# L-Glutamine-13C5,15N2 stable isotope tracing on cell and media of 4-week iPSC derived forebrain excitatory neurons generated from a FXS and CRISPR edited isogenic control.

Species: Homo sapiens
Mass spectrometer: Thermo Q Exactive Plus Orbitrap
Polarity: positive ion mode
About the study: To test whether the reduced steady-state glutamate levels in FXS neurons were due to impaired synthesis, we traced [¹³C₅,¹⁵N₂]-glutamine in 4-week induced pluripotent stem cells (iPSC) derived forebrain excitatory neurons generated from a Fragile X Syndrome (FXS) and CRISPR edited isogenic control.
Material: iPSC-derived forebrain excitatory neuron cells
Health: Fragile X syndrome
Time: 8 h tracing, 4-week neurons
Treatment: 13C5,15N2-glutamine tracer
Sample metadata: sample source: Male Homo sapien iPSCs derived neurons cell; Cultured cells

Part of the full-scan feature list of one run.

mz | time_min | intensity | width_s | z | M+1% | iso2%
142.061 | 2.56 | 1.2e5 | 27 | - | - | -
198.124 | 2.56 | 9.6e4 | 45 | - | - | -
365.207 | 2.56 | 7.9e4 | 125 | - | - | -
100.113 | 2.59 | 1.0e6 | 43 | - | - | -
400.102 | 2.59 | 4.7e5 | 40 | - | - | -
539.148 | 2.59 | 2.2e5 | 16 | - | - | -
748.239 | 2.59 | 2.2e5 | 24 | - | - | -
76.076 | 2.59 | 1.3e5 | 57 | - | - | -
170.096 | 2.59 | 7.4e4 | 33 | - | - | -
328.296 | 2.59 | 7.3e4 | 23 | - | - | -
165.102 | 2.59 | 6.5e4 | 37 | - | - | -
141.085 | 2.59 | 5.2e4 | 10 | - | - | -
144.048 | 2.61 | 1.7e5 | 19 | - | - | -
178.086 | 2.61 | 1.1e5 | 27 | - | - | -
173.071 | 2.61 | 8.6e4 | 19 | - | - | -
175.119 | 2.61 | 7.2e4 | 29 | - | - | -
194.037 | 2.61 | 6.5e4 | 9 | - | - | -
265.112 | 2.61 | 5.6e4 | 19 | - | - | -
142.123 | 2.64 | 2.4e5 | 52 | - | - | -
272.186 | 2.64 | 1.2e5 | 19 | - | - | -
187.098 | 2.64 | 9.3e4 | 55 | - | - | -
205.109 | 2.64 | 9.3e4 | 66 | - | - | -
268.104 | 2.64 | 5.4e4 | 20 | - | - | -
160.070 | 2.66 | 2.0e5 | 10 | - | - | -
124.076 | 2.66 | 1.2e5 | 30 | - | - | -
249.135 | 2.66 | 1.0e5 | 27 | - | - | -
214.099 | 2.66 | 8.1e4 | 71 | - | - | -
203.082 | 2.66 | 7.5e4 | 9 | - | - | -
560.137 | 2.66 | 7.4e4 | 30 | - | - | -
150.128 | 2.66 | 6.3e4 | 20 | - | - | -
168.102 | 2.66 | 6.1e4 | 33 | - | - | -
133.105 | 2.66 | 5.8e4 | 33 | - | - | -
215.139 | 2.66 | 5.7e4 | 23 | - | - | -
188.128 | 2.68 | 4.8e5 | 42 | - | - | -
181.026 | 2.68 | 4.5e5 | 14 | - | - | -
194.081 | 2.68 | 3.6e5 | 33 | - | - | -
152.071 | 2.68 | 3.6e5 | 22 | - | - | -
160.069 | 2.68 | 2.2e5 | 16 | - | - | -
222.053 | 2.68 | 1.9e5 | 14 | - | - | -
136.076 | 2.68 | 1.6e5 | 80 | - | - | -
198.053 | 2.68 | 1.6e5 | 14 | - | - | -
122.060 | 2.68 | 1.4e5 | 19 | - | - | -
163.133 | 2.68 | 8.0e4 | 27 | - | - | -
154.990 | 2.68 | 7.8e4 | 36 | - | - | -
401.105 | 2.68 | 7.7e4 | 30 | - | - | -
76.040 | 2.68 | 5.6e4 | 20 | - | - | -
236.073 | 2.68 | 5.2e4 | 23 | - | - | -
167.154 | 2.68 | 4.9e4 | 9 | - | - | -
119.090 | 2.68 | 4.8e4 | 14 | - | - | -
266.080 | 2.68 | 4.7e4 | 12 | - | - | -
338.146 | 2.71 | 4.5e5 | 26 | - | - | -
250.051 | 2.71 | 3.3e5 | 30 | - | - | -
210.076 | 2.71 | 1.2e5 | 22 | - | - | -
255.145 | 2.71 | 1.2e5 | 20 | - | - | -
132.081 | 2.71 | 1.0e5 | 20 | - | - | -
102.128 | 2.73 | 8.0e5 | 137 | 1 | 8 | -
559.134 | 2.73 | 2.9e5 | 32 | - | - | -
141.102 | 2.73 | 2.4e5 | 230 | - | - | -
226.107 | 2.73 | 2.0e5 | 45 | - | - | -
112.095 | 2.73 | 1.5e5 | 27 | - | - | -
130.065 | 2.73 | 1.5e5 | 17 | - | - | -
133.076 | 2.73 | 7.7e4 | 37 | - | - | -
240.181 | 2.73 | 7.5e4 | 35 | - | - | -
100.087 | 2.73 | 6.9e4 | 29 | - | - | -
169.109 | 2.73 | 6.8e4 | 32 | - | - | -
194.104 | 2.73 | 6.1e4 | 20 | - | - | -
204.102 | 2.73 | 5.9e4 | 16 | - | - | -
111.075 | 2.73 | 5.8e4 | 43 | - | - | -
173.092 | 2.73 | 5.7e4 | 32 | - | - | -
138.091 | 2.76 | 2.7e5 | 19 | - | - | -
159.149 | 2.76 | 6.1e4 | 24 | - | - | -
170.081 | 2.76 | 5.1e4 | 13 | - | - | -
137.082 | 2.78 | 4.1e5 | 39 | - | - | -
183.076 | 2.78 | 2.7e5 | 14 | - | - | -
207.107 | 2.78 | 1.4e5 | 46 | - | - | -
209.103 | 2.78 | 1.0e5 | 29 | - | - | -
321.087 | 2.78 | 8.0e4 | 19 | - | - | -
214.144 | 2.78 | 5.7e4 | 10 | - | - | -
191.180 | 2.78 | 4.9e4 | 9 | - | - | -
120.102 | 2.78 | 4.4e4 | 10 | - | - | -
150.055 | 2.80 | 3.8e5 | 19 | - | - | -
242.284 | 2.80 | 1.3e5 | 29 | - | - | -
182.081 | 2.80 | 1.1e5 | 16 | - | - | -
161.082 | 2.80 | 9.9e4 | 33 | - | - | -
113.083 | 2.80 | 8.3e4 | 45 | - | - | -
71.061 | 2.80 | 7.8e4 | 76 | - | - | -
405.199 | 2.80 | 6.3e4 | 17 | - | - | -
228.146 | 2.80 | 6.1e4 | 26 | - | - | -
284.961 | 2.80 | 6.1e4 | 33 | - | - | -
158.093 | 2.80 | 5.9e4 | 13 | - | - | -
74.072 | 2.80 | 5.6e4 | 14 | - | - | -
208.119 | 2.80 | 5.3e4 | 17 | - | - | -
286.310 | 2.80 | 5.0e4 | 10 | - | - | -
531.408 | 2.80 | 4.7e4 | 10 | - | - | -
151.097 | 2.83 | 4.8e5 | 52 | - | - | -
190.050 | 2.83 | 2.4e5 | 37 | - | - | -
168.123 | 2.83 | 1.1e5 | 20 | - | - | -
196.097 | 2.83 | 1.0e5 | 24 | - | - | -
663.453 | 2.83 | 5.9e4 | 25 | - | - | -
176.082 | 2.83 | 5.1e4 | 9 | - | - | -
